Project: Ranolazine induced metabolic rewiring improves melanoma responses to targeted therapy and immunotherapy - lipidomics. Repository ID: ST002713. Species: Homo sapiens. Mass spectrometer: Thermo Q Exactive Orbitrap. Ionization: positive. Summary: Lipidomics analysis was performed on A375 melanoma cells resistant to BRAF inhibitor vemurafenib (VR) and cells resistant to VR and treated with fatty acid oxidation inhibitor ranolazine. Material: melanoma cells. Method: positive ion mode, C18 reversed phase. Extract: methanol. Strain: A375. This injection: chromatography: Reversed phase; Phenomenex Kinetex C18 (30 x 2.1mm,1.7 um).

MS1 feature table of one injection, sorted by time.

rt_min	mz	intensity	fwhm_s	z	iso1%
2.30	495.2919	1.1e5	51	-	-
2.30	549.3390	1.1e5	52	-	-
2.30	537.3392	1.0e5	49	-	-
2.30	485.2718	9.4e4	16	-	-
2.30	285.1698	9.3e4	52	-	-
2.30	181.0861	9.0e4	28	-	-
2.30	141.0911	9.0e4	56	-	-
2.30	253.1437	8.2e4	52	-	-
2.30	545.3087	7.9e4	38	-	-
2.30	551.3549	7.5e4	49	-	-
2.30	213.1124	7.4e4	53	-	-
2.30	274.1651	7.0e4	49	-	-
2.30	374.2174	6.9e4	49	-	-
2.30	505.2764	6.8e4	42	-	-
2.30	418.2439	6.4e4	46	-	-
2.30	461.2503	6.2e4	42	-	-
2.30	225.1126	6.2e4	42	-	-
2.30	529.3142	6.2e4	20	-	-
2.30	161.0963	6.1e4	22	-	-
2.30	589.3700	6.1e4	38	-	-
2.30	605.3660	5.9e4	47	-	-
2.30	223.1696	5.9e4	99	-	-
2.30	175.1120	5.9e4	47	-	-
2.30	369.2277	5.8e4	23	-	-
2.30	439.2321	5.6e4	28	-	-
2.30	437.2512	5.5e4	30	-	-
2.30	402.2489	5.5e4	29	-	-
2.30	493.2767	5.4e4	32	-	-
2.30	423.2363	5.2e4	6	-	-
2.30	243.1230	5.1e4	29	-	-
2.30	235.1696	5.1e4	41	-	-
2.30	625.5527	4.7e4	6	-	-
2.30	655.5629	4.6e4	11	-	-
2.30	577.3350	4.3e4	15	-	-
2.32	388.3423	3.5e5	5	-	-
2.32	241.1800	7.2e4	9	-	-
2.32	361.2742	6.5e4	17	-	-
2.32	547.4728	6.2e4	8	-	-
2.32	420.3325	5.5e4	56	-	-
2.34	259.1906	3.1e5	5	-	-
2.34	368.4256	2.1e5	13	1	30
2.34	429.3694	2.0e5	5	-	-
2.34	301.2376	1.1e5	9	-	-
2.34	597.4868	8.0e4	8	-	-
2.34	337.2738	6.9e4	30	-	-
2.36	385.2949	2.4e5	6	-	-
2.36	702.2135	1.9e5	5	-	-
2.36	421.3284	7.8e4	5	-	-
2.36	559.3609	5.7e4	20	-	-
2.36	401.2644	4.7e4	17	-	-
2.38	900.5604	2.1e5	6	-	-
2.38	623.5038	1.9e5	9	1	44
2.38	611.5044	1.3e5	8	-	-
2.38	826.5453	1.1e5	9	-	-
2.38	399.3475	1.1e5	23	-	-
2.38	573.4885	1.0e5	11	-	-
2.38	505.3128	9.6e4	48	-	-
2.38	487.3022	8.9e4	47	-	-
2.38	187.1444	6.7e4	137	-	-
2.38	587.5029	6.3e4	5	-	-
2.38	435.4200	6.0e4	8	-	-
2.38	139.0948	5.2e4	14	-	-
2.38	388.2695	5.0e4	10	-	-
2.41	387.3473	3.5e5	5	-	-
2.41	808.5122	3.0e5	8	1	58
2.41	369.3366	2.8e5	5	-	-
2.41	857.5158	2.2e5	4	1	43
2.41	523.4717	2.1e5	9	-	-
2.41	437.4359	1.4e5	13	1	40
2.41	321.3153	1.4e5	5	-	-
2.41	454.4618	7.0e4	6	-	-
2.43	859.5324	3.4e5	9	1	51
2.43	721.5032	1.6e5	4	-	-
2.43	881.5162	1.4e5	5	-	-
2.43	926.5752	1.2e5	6	-	-
2.43	649.5200	1.2e5	6	-	-
2.43	405.2594	8.7e4	42	-	-
2.43	195.1231	7.9e4	135	-	-
2.43	501.3183	6.6e4	24	-	-
2.43	503.3335	6.3e4	10	-	-
2.43	379.2444	5.0e4	8	-	-
2.45	834.5284	3.3e5	6	-	-
2.45	861.5478	3.1e5	6	1	52
2.45	339.2897	2.3e5	13	-	-
2.45	461.2865	1.4e5	52	-	-
2.45	417.2598	1.3e5	51	-	-
2.45	883.5323	1.1e5	8	-	-
2.45	147.1574	8.9e4	58	-	-
2.45	373.2337	6.4e4	24	-	-
2.45	228.1599	5.2e4	129	-	-
2.45	495.4895	5.1e4	9	-	-
2.45	243.1230	5.0e4	14	-	-
2.45	432.2963	4.3e4	14	-	-
2.47	928.5907	3.2e5	9	1	63
2.47	419.3157	3.0e5	13	1	24
2.47	822.5278	2.5e5	5	-	-
2.47	1181.7529	2.5e5	4	1	72
2.47	866.5754	2.2e5	5	-	-
2.47	657.2349	2.0e5	8	-	-
2.47	669.4483	1.6e5	8	-	-
2.47	431.2756	8.8e4	48	-	-
2.47	139.1232	7.6e4	77	-	-
2.47	850.5480	6.0e4	10	-	-
2.47	446.3115	5.8e4	18	-	-
2.47	758.4975	5.1e4	9	-	-
2.47	361.2331	4.8e4	10	-	-
2.47	402.2856	4.2e4	8	-	-
2.49	890.5760	3.5e5	9	1	57
2.49	798.5284	1.5e5	8	-	-
2.51	784.5127	3.2e5	9	1	43
2.51	702.5082	3.1e5	8	-	-
2.51	824.5433	2.5e5	5	-	-
2.51	690.5068	2.4e5	6	-	-
2.51	639.5352	1.5e5	5	-	-
2.53	776.2314	1.7e5	5	-	-
2.53	911.5619	1.4e5	11	-	-
2.53	776.5796	1.2e5	6	1	51
2.53	623.5724	1.2e5	13	-	-
2.53	533.3444	1.1e5	49	-	-
2.53	760.5868	8.2e4	6	-	-
2.53	445.2913	7.8e4	57	-	-
2.53	591.3509	6.8e4	46	-	-
2.53	573.3393	5.7e4	33	-	-
2.55	519.3684	3.3e5	9	-	-
2.55	726.5316	2.1e5	8	-	-
2.55	663.3661	1.9e5	8	-	-
2.55	647.3924	1.5e5	8	-	-
2.55	413.3262	1.5e5	8	-	-
2.55	433.3315	8.7e4	13	-	-
2.55	376.2328	8.7e4	48	-	-
2.55	561.3398	7.7e4	44	-	-
2.55	432.2593	6.0e4	44	-	-
2.55	404.2647	5.9e4	13	-	-
2.55	515.3337	5.9e4	51	-	-
2.55	225.1488	5.8e4	59	-	-
2.55	477.3697	4.3e4	8	-	-
2.55	161.0962	4.2e4	9	-	-
2.58	775.5499	2.1e5	4	-	-
2.58	913.5797	1.9e5	6	1	55
2.58	826.5596	1.3e5	8	-	-
2.58	821.6361	1.2e5	10	-	-
2.58	726.5049	1.1e5	15	-	-
2.58	517.3138	8.7e4	52	-	-
2.58	1283.8298	7.4e4	6	-	-
2.58	519.2933	6.7e4	46	-	-
2.58	535.3595	5.5e4	46	-	-
2.58	851.5624	5.3e4	5	-	-
2.58	448.2547	5.1e4	11	-	-
2.60	219.1745	3.0e5	4	-	-
2.60	519.3280	1.1e5	51	-	-
2.60	719.5695	1.0e5	11	-	-
2.60	575.3559	7.9e4	47	-	-
2.60	419.2756	7.8e4	48	-	-
2.60	457.2916	6.5e4	15	-	-
2.60	577.3702	6.1e4	48	-	-
2.60	662.5108	5.3e4	6	-	-
2.62	847.6536	2.4e5	9	1	55
2.62	813.5930	1.2e5	10	-	-
2.62	537.5365	1.1e5	6	-	-
2.64	932.6205	3.4e5	6	1	44
2.64	655.5651	3.4e5	6	1	47
2.64	865.5791	3.3e5	6	1	68
2.64	505.4006	2.8e5	10	1	30
2.64	715.5748	2.7e5	5	-	-
2.64	750.5696	2.3e5	9	-	-
2.64	1284.8330	6.1e4	6	-	-
2.66	888.6214	3.4e5	6	-	-
2.66	873.6684	3.1e5	8	1	54
2.66	861.6679	3.0e5	9	1	50
2.66	520.5094	2.1e5	11	-	-
2.66	887.6841	2.0e5	8	1	56
2.66	897.6699	1.9e5	5	1	82
2.66	688.4928	1.4e5	9	-	-
2.66	427.3784	1.0e5	10	-	-
2.66	665.6206	7.3e4	5	-	-
2.68	838.6695	2.3e5	8	-	-
2.68	914.6368	2.1e5	6	1	71
2.68	1436.0621	1.2e5	6	-	-
2.68	631.5634	7.7e4	6	-	-
2.70	1237.8141	3.5e5	5	1	63
2.70	714.5064	3.4e5	9	1	44
2.70	923.6843	2.8e5	9	-	-
2.70	1466.9110	2.7e5	4	-	-
2.70	835.6530	2.5e5	8	-	-
2.70	1435.1215	2.2e5	5	-	-
2.70	937.6993	1.8e5	8	-	-
2.70	255.1593	8.8e4	57	-	-
2.70	531.4082	8.3e4	5	-	-
2.70	281.1748	6.2e4	54	-	-
2.72	828.5498	3.4e5	6	1	49
2.72	462.1464	3.1e5	11	-	-
2.72	445.1197	2.7e5	8	-	-
2.72	1450.0832	2.5e5	10	1	92
2.72	878.6369	2.4e5	6	1	43
2.72	679.4488	2.3e5	5	-	-
2.72	1486.0799	1.8e5	9	-	-
2.72	649.4010	1.8e5	6	-	-
2.72	938.7041	1.7e5	6	-	-
2.72	707.5928	1.7e5	9	-	-
2.72	157.0861	1.0e5	66	-	-
2.72	392.2281	9.1e4	54	-	-
2.72	165.0912	8.8e4	75	-	-
2.72	207.1382	8.7e4	53	-	-
2.72	241.1437	6.4e4	79	-	-
2.72	295.2267	5.9e4	10	-	-
2.74	369.3514	2.8e5	6	-	-
2.74	682.5617	2.6e5	5	-	-
2.74	796.5249	2.5e5	5	-	-
2.74	913.7000	2.1e5	8	-	-
2.74	189.6398	2.0e5	5	-	-
2.74	714.5425	1.3e5	8	-	-
2.74	295.1907	7.5e4	60	-	-
2.76	1475.0840	1.1e5	9	-	-
2.76	202.1436	1.1e5	8	-	-
2.79	854.6358	3.2e5	6	1	39
2.79	710.5119	3.0e5	6	-	-
2.79	1468.9219	2.3e5	9	-	-
2.79	575.5033	1.9e5	4	-	-
2.79	213.1488	8.5e4	100	-	-
2.81	736.5265	3.1e5	9	-	-
2.81	846.6007	1.8e5	5	-	-
2.81	880.6518	1.7e5	11	-	-
2.81	1499.0874	1.4e5	5	-	-
2.85	848.6164	2.9e5	19	1	78
2.85	757.6233	2.8e5	9	-	-
2.85	1458.0869	2.0e5	7	-	-
2.85	364.2609	2.0e5	11	-	-
2.85	190.3945	1.5e5	7	-	-
2.85	1474.0744	1.4e5	9	-	-
2.85	910.6319	1.1e5	9	-	-
2.87	745.6238	3.4e5	7	-	-
2.87	787.5273	3.4e5	7	-	-
2.87	846.6202	2.7e5	7	-	-
2.87	783.6362	2.4e5	9	-	-
2.87	787.5425	2.3e5	9	-	-
2.87	824.5575	2.0e5	6	-	-
2.87	196.6475	1.8e5	9	-	-
2.87	1482.0813	1.6e5	6	1	130
2.87	609.5254	1.5e5	12	-	-
2.89	688.5257	2.6e5	9	-	-
2.89	912.6459	2.5e5	10	1	43
2.89	927.7124	1.8e5	17	-	-
2.89	856.6539	1.7e5	11	-	-
2.89	651.5330	1.3e5	9	-	-
2.89	941.7265	1.3e5	11	-	-
2.89	757.5916	9.8e4	6	-	-
2.91	1133.7750	2.4e5	6	-	-
2.91	920.6836	2.3e5	5	-	-
2.91	653.5505	1.7e5	9	-	-
2.91	715.5445	1.7e5	6	-	-
2.91	816.5528	1.3e5	14	-	-
2.91	872.6394	1.1e5	6	-	-
2.93	1337.8650	2.6e5	6	1	78
2.93	1120.7727	1.7e5	7	-	-
2.93	591.5354	1.3e5	9	-	-
2.93	385.2736	9.2e4	7	-	-
2.95	893.7278	3.4e5	7	-	-
2.95	1487.1202	2.2e5	9	-	-
2.95	1470.0824	1.8e5	10	1	101
2.97	914.6632	3.3e5	6	-	-
2.97	1498.1155	3.1e5	9	1	66
2.97	922.6979	2.7e5	6	-	-
2.97	919.7453	2.5e5	7	-	-
2.97	759.6078	2.3e5	4	-	-
2.97	874.6538	2.2e5	7	-	-
2.97	1175.8145	2.0e5	6	-	-
2.97	582.5099	1.1e5	6	-	-
2.99	834.6625	3.3e5	9	-	-
2.99	654.6498	1.8e5	6	-	-
2.99	800.5541	1.7e5	10	-	-
3.01	658.5404	3.4e5	10	1	60
3.01	523.4716	1.9e5	8	-	-
3.01	285.2426	1.5e5	11	-	-
3.01	878.6682	1.5e5	10	-	-
3.01	629.5459	1.0e5	7	-	-
3.01	628.6031	9.6e4	5	-	-
3.03	928.7087	3.0e5	9	-	-
3.03	550.6289	2.8e5	8	-	-
3.03	994.7162	2.4e5	8	-	-
3.03	311.2581	2.1e5	16	-	-
3.03	366.1396	1.9e5	7	-	-
3.03	1149.8027	1.3e5	6	-	-
3.05	848.6513	3.2e5	6	-	-
3.05	684.5566	2.8e5	6	-	-
3.05	798.6325	2.4e5	10	-	-
3.05	854.6668	2.0e5	19	-	-
3.05	802.5733	1.9e5	7	-	-
3.08	598.5415	3.4e5	8	1	41
3.08	756.5888	2.9e5	8	-	-
3.08	638.6569	1.7e5	7	-	-
3.08	622.6506	9.3e4	8	-	-
3.08	227.2006	8.2e4	6	-	-
3.10	624.5565	3.4e5	6	-	-
3.10	282.2788	2.3e5	15	-	-
3.10	804.6442	1.9e5	11	-	-
3.10	449.3378	9.9e4	9	-	-
3.10	461.2867	9.6e4	22	-	-
3.10	479.2973	9.5e4	17	-	-
3.12	569.5141	3.1e5	4	-	-
3.12	591.4969	3.0e5	4	-	-
3.12	421.2548	1.0e5	6	-	-
3.12	737.5023	8.6e4	9	-	-
3.14	894.6944	3.1e5	8	-	-
3.14	602.5874	2.8e5	6	-	-
3.14	780.6680	2.7e5	6	-	-
3.14	361.2738	2.6e5	11	-	-
3.14	837.6805	2.4e5	5	-	-
3.14	876.6843	2.1e5	9	-	-
3.14	1414.9770	1.9e5	9	1	78
3.14	778.6551	1.9e5	10	-	-
3.14	311.2947	8.8e4	30	-	-
3.14	475.3017	8.8e4	22	-	-
3.16	818.6612	3.4e5	5	-	-
3.16	988.7646	3.3e5	9	1	61
3.16	600.5566	2.1e5	6	-	-
3.16	337.2739	1.5e5	15	-	-
3.16	832.6208	1.4e5	5	-	-
3.16	491.2970	9.9e4	8	-	-
3.16	435.2704	9.7e4	15	-	-
3.16	200.0595	8.9e4	19	-	-
3.18	871.6985	3.4e5	5	-	-
3.18	838.7153	3.2e5	5	-	-
3.18	680.7033	3.0e5	4	-	-
3.18	878.7002	2.8e5	10	1	63
3.18	547.4728	2.5e5	9	-	-
3.18	652.5883	1.8e5	5	-	-
3.18	1399.9636	1.5e5	6	1	99
3.18	629.5514	8.7e4	13	-	-
3.20	1451.9937	2.9e5	5	1	90
3.20	1002.7799	2.2e5	8	-	-
3.20	760.6197	2.2e5	6	-	-
3.20	587.5057	1.5e5	6	-	-
3.20	561.4887	1.3e5	5	-	-
3.22	666.6036	2.5e5	5	-	-
3.22	735.7353	1.5e5	6	-	-
3.22	1449.9762	1.4e5	5	-	-
3.22	843.7285	1.4e5	10	-	-
3.25	1378.9843	2.7e5	5	-	-
3.25	523.4726	2.2e5	5	-	-
3.25	846.6959	1.9e5	6	-	-
3.27	589.5197	3.4e5	9	1	34
3.27	872.7101	3.0e5	6	-	-
3.27	898.7252	1.3e5	6	-	-
3.29	658.6503	1.6e5	5	-	-
3.29	1380.9970	1.5e5	6	-	-
3.29	229.1437	9.1e4	19	-	-
3.29	281.1749	8.3e4	16	-	-
3.29	359.1492	8.0e4	18	-	-
3.29	167.0341	7.7e4	17	-	-
3.29	128.1072	7.2e4	13	-	-
3.29	163.0755	6.5e4	13	-	-
3.29	167.0705	6.3e4	14	-	-
3.31	1458.0389	3.5e5	6	1	93
3.31	274.1651	9.5e4	21	-	-
3.31	271.1542	8.4e4	22	-	-
3.31	207.1382	6.4e4	16	-	-
3.33	1463.0690	2.3e5	6	-	-
3.33	269.2267	1.5e5	10	-	-
3.33	646.6499	1.3e5	5	-	-
3.33	225.1487	7.2e4	19	-	-
3.35	1465.0789	1.1e5	7	-	-
3.37	636.6643	1.2e5	8	-	-
3.40	281.1387	5.0e4	7	-	-
3.40	187.1444	4.3e4	5	-	-
3.42	221.1539	5.3e4	9	-	-
3.42	132.1436	4.9e4	9	-	-
3.42	262.1653	4.7e4	7	-	-
3.42	243.1595	4.6e4	5	-	-
3.44	940.7401	2.6e5	6	1	78
3.44	890.7237	1.9e5	5	-	-
3.44	288.2536	7.5e4	18	-	-
3.44	173.1175	5.1e4	9	-	-
3.44	295.1544	4.9e4	8	-	-
3.44	343.1755	4.8e4	8	-	-
3.44	437.2738	4.7e4	5	-	-
3.44	313.1439	4.4e4	7	-	-
3.44	355.1755	4.2e4	5	-	-
3.44	273.1336	4.1e4	7	-	-
3.46	840.7071	2.0e5	6	-	-
3.46	180.1385	5.1e4	9	-	-
3.46	183.1383	4.7e4	7	-	-
3.48	1044.7998	2.6e5	6	-	-
3.48	197.0810	2.1e5	6	-	-
3.48	817.7107	1.6e5	6	-	-
3.51	983.7872	3.1e5	5	-	-
3.51	237.1487	9.9e4	29	-	-
3.53	768.7070	3.3e5	5	-	-
3.53	251.1279	1.0e5	23	-	-
3.55	523.4720	3.1e5	7	-	-
3.55	1039.8439	3.0e5	6	-	-
3.55	623.5033	2.6e5	9	-	-
3.55	141.1388	2.5e5	110	-	-
3.55	573.4878	2.4e5	6	-	-
3.55	197.2015	2.3e5	98	-	-
3.55	139.0755	2.3e5	108	-	-
3.55	221.2223	2.1e5	24	-	-
3.55	211.1331	2.0e5	115	-	-
3.55	954.7554	1.9e5	8	-	-
3.55	547.4719	1.9e5	6	-	-
3.55	478.3893	1.8e5	28	-	-
